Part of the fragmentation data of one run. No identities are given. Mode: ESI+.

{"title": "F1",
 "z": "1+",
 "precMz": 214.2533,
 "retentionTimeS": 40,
 "mz": [59.0823, 60.8955, 81.9305, 81.9325, 88.0207, 129.8495, 170.0383, 205.0621, 205.0742, 205.0837, 205.1284, 205.1676, 205.8953, 214.2532],
 "ab": [36, 43, 39, 37, 40, 42, 43, 55, 79, 312, 50, 63, 44, 1000]}

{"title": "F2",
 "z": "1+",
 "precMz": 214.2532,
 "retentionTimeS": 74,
 "mz": [57.9751, 68.0455, 87.9132, 108.9370, 113.0349, 171.8259, 183.9852, 188.9791, 204.9989, 205.0561, 205.0721, 205.0831, 205.0961, 214.2531],
 "ab": [43, 38, 40, 41, 40, 42, 44, 42, 60, 50, 56, 282, 78, 1000]}

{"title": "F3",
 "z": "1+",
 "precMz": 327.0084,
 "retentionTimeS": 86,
 "mz": [98.9843, 126.9317, 174.9923, 183.0691, 205.0018, 205.0764, 205.0849, 205.0947, 205.1691, 232.9218, 250.0094, 251.0001, 284.0695, 288.3621],
 "ab": [182, 58, 394, 63, 63, 126, 376, 89, 64, 60, 58, 1000, 192, 64]}

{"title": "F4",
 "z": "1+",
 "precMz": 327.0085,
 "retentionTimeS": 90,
 "mz": [85.9868, 98.9843, 114.9879, 174.9924, 205.0005, 205.0690, 205.0779, 205.0866, 251.0002, 272.2162, 280.0596, 284.0693, 294.6996, 302.3754],
 "ab": [64, 163, 61, 461, 61, 96, 112, 358, 1000, 59, 60, 208, 63, 69]}

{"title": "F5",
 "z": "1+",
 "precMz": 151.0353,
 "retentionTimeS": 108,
 "mz": [82.1084, 84.0115, 88.1252, 102.0220, 110.0093, 111.0097, 112.0064, 112.1361, 125.8552, 128.0193, 129.0201, 130.0170, 133.8545, 148.0278],
 "ab": [24, 83, 24, 78, 32, 223, 469, 22, 24, 105, 401, 1000, 23, 35]}

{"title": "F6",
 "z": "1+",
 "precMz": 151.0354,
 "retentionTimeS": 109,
 "mz": [84.0115, 87.9377, 101.0252, 102.0218, 104.0730, 111.0097, 112.0063, 128.0192, 129.0200, 130.0168, 140.0644, 147.1041, 148.0273],
 "ab": [52, 21, 39, 55, 21, 250, 432, 93, 435, 1000, 22, 22, 47]}

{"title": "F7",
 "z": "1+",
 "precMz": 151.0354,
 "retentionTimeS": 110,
 "mz": [59.0047, 59.0474, 71.0360, 86.1184, 107.9336, 110.0085, 111.0097, 111.0916, 111.0991, 114.0600, 128.0193, 129.0200, 136.9713, 147.0306],
 "ab": [53, 54, 47, 55, 51, 71, 516, 44, 53, 47, 273, 1000, 45, 50]}

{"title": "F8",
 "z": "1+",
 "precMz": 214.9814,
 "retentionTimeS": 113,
 "mz": [136.9673, 154.9778, 172.9884, 177.9938, 205.0767, 214.9812],
 "ab": [121, 1000, 281, 67, 69, 228]}

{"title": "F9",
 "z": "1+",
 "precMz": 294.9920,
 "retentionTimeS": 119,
 "mz": [205.0826, 214.9812, 215.9819, 216.9778, 232.9916, 233.9924, 234.9885],
 "ab": [24, 118, 159, 1000, 29, 40, 272]}

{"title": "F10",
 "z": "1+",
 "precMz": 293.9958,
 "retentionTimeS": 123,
 "mz": [205.0690, 205.0782, 214.9811, 215.9818, 232.9918, 233.9923, 284.0693],
 "ab": [26, 81, 197, 1000, 58, 267, 39]}

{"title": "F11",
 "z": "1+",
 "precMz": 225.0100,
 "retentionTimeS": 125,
 "mz": [138.0125, 146.9962, 147.9967, 165.0068, 165.9600, 166.0072, 189.0228, 204.9978, 205.0700, 205.0830],
 "ab": [37, 96, 286, 357, 23, 1000, 59, 23, 29, 111]}

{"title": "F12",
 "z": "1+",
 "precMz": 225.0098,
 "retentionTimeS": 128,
 "mz": [55.9343, 138.0125, 146.9960, 147.9965, 163.0032, 165.0067, 166.0070, 175.8488, 179.0654, 189.0238, 204.9934, 205.0788, 205.1641],
 "ab": [20, 44, 131, 301, 27, 305, 1000, 23, 20, 36, 42, 148, 32]}

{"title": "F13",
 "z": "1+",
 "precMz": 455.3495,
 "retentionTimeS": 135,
 "mz": [205.0719, 209.1649, 210.1681, 211.1519, 211.1711, 226.1915, 227.1947, 228.1981, 284.0690, 336.2274, 337.2318, 338.2346, 419.3282, 455.3504],
 "ab": [260, 399, 443, 169, 171, 288, 337, 231, 160, 192, 577, 1000, 581, 265]}

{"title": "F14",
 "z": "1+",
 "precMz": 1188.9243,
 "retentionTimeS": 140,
 "mz": [472.4769, 646.0571, 806.9359, 974.3876, 1064.9149, 1095.8212, 1127.7397, 1128.5959, 1128.7772, 1133.1080, 1133.2761, 1139.5009, 1162.1525, 1163.2397],
 "ab": [72, 73, 81, 120, 84, 599, 76, 69, 84, 229, 143, 276, 78, 1000]}

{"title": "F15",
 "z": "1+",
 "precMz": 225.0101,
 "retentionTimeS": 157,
 "mz": [90.9627, 100.1122, 102.0876, 125.0195, 146.9960, 148.9939, 165.0068, 167.0042, 184.0157, 191.8368, 204.9822, 205.0672, 205.1538, 217.0710],
 "ab": [56, 166, 51, 52, 50, 258, 357, 1000, 47, 50, 48, 330, 65, 49]}

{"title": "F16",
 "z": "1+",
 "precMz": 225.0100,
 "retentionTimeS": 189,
 "mz": [95.0996, 113.8378, 113.9254, 134.0541, 141.0697, 146.8103, 146.9964, 148.9938, 165.0070, 167.0042, 204.2216, 204.7727, 204.9864, 205.0722],
 "ab": [71, 66, 68, 66, 63, 73, 99, 233, 312, 1000, 70, 75, 134, 490]}

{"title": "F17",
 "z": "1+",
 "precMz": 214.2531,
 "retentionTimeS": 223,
 "mz": [52.9584, 63.9946, 119.8786, 120.8333, 130.9946, 145.1917, 166.0338, 205.0629, 205.0751, 205.0930, 214.2528],
 "ab": [31, 35, 34, 40, 36, 41, 35, 66, 264, 62, 1000]}

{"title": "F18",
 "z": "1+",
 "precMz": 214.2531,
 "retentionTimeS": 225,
 "mz": [87.0042, 95.1166, 114.8900, 119.8624, 128.9772, 172.9885, 204.9133, 205.0456, 205.0595, 205.0702, 205.0871, 205.1548, 212.2449, 214.2527],
 "ab": [39, 38, 41, 34, 38, 33, 35, 52, 77, 238, 73, 50, 34, 1000]}

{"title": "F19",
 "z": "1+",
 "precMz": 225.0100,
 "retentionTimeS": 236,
 "mz": [90.1127, 97.9857, 105.0070, 129.9524, 135.0239, 137.0120, 146.9960, 162.9496, 165.0066, 188.0226, 204.9800, 205.0656, 205.1503, 211.2647],
 "ab": [21, 24, 22, 23, 24, 35, 286, 22, 1000, 74, 30, 146, 29, 21]}

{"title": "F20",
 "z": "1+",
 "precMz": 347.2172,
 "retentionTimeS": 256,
 "mz": [86.9497, 88.9289, 91.8695, 128.0388, 200.1145, 204.9831, 205.0607, 205.0685, 249.9014, 268.0757, 272.2771, 284.0692, 285.1804, 293.9644],
 "ab": [38, 38, 42, 52, 41, 62, 70, 279, 41, 48, 41, 143, 1000, 44]}

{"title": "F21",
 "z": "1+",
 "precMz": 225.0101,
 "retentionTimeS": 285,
 "mz": [96.0191, 96.9562, 98.0450, 143.8150, 146.9960, 165.0067, 174.9806, 204.9801, 205.0650, 205.1512, 215.9977],
 "ab": [35, 52, 42, 44, 330, 1000, 40, 76, 296, 46, 37]}

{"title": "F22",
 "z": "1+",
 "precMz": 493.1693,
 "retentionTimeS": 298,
 "mz": [144.9055, 149.0236, 185.0521, 186.0550, 203.0625, 205.0737, 247.0883, 248.0917, 274.2756, 279.1587, 284.0694, 382.1659, 434.4020, 479.4244],
 "ab": [56, 121, 52, 60, 89, 295, 1000, 864, 51, 99, 166, 60, 50, 54]}

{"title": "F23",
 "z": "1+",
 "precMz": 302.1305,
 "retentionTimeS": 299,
 "mz": [204.9878, 205.0734, 205.1594, 225.0100, 257.0728, 258.0760, 284.0694],
 "ab": [23, 104, 24, 151, 135, 1000, 56]}

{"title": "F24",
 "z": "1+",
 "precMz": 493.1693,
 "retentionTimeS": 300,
 "mz": [149.0234, 185.0515, 203.0627, 205.0647, 205.0748, 205.1611, 247.0883, 248.0917, 279.1593, 284.0702, 335.0314, 373.2949, 418.5027, 447.2713],
 "ab": [103, 77, 56, 51, 310, 73, 1000, 951, 102, 150, 55, 64, 55, 49]}

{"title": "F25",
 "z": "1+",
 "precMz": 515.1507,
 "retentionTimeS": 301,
 "mz": [149.0241, 176.9518, 205.0521, 205.0621, 205.0754, 205.0905, 205.1601, 225.0447, 249.8836, 269.0704, 279.1578, 284.0703, 373.2822, 478.3142],
 "ab": [53, 29, 31, 29, 148, 47, 28, 113, 30, 1000, 43, 95, 46, 63]}

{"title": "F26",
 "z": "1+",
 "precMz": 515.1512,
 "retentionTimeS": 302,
 "mz": [205.0789, 205.1648, 225.0440, 241.7430, 269.0702, 279.1594, 284.0693, 329.6566, 418.4697, 435.8330, 446.9485, 457.1713, 472.4143, 478.3161],
 "ab": [220, 45, 133, 29, 1000, 50, 100, 33, 48, 33, 33, 34, 37, 42]}

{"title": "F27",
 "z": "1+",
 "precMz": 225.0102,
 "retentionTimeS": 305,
 "mz": [111.0506, 126.9601, 128.0768, 138.8935, 142.0680, 146.9960, 165.0067, 184.9896, 188.0225, 204.9782, 205.0638],
 "ab": [58, 61, 53, 50, 48, 233, 1000, 55, 64, 114, 455]}

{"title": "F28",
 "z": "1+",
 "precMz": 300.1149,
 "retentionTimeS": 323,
 "mz": [71.0395, 123.0106, 191.0857, 193.2189, 205.0592, 227.0840, 227.2696, 230.2196, 234.1543, 237.1901, 250.2920, 255.0568, 284.0692, 300.1151],
 "ab": [70, 67, 587, 76, 553, 75, 72, 67, 77, 75, 69, 1000, 257, 126]}

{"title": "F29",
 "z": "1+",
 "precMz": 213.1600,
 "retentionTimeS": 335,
 "mz": [67.0255, 79.0374, 86.9538, 94.1279, 103.9763, 113.9645, 116.8994, 122.1611, 125.8581, 204.9822, 205.0522, 205.0582, 205.0680, 205.1548],
 "ab": [188, 144, 140, 162, 163, 155, 170, 152, 165, 183, 205, 258, 1000, 199]}

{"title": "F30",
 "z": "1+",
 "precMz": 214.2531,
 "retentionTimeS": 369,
 "mz": [60.9845, 66.9812, 87.9515, 99.9815, 102.9102, 124.0829, 125.8594, 131.9903, 134.1704, 204.9781, 205.0619, 205.0711, 205.1556, 214.2529],
 "ab": [38, 38, 39, 47, 43, 37, 61, 40, 38, 47, 119, 225, 41, 1000]}

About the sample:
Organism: Chlorella sorokiniana
MS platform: LTQ Orbitrap
Extract: methanol
Material: culture
Study: Thesis - Chapter 3: Extraction Solvent
Repository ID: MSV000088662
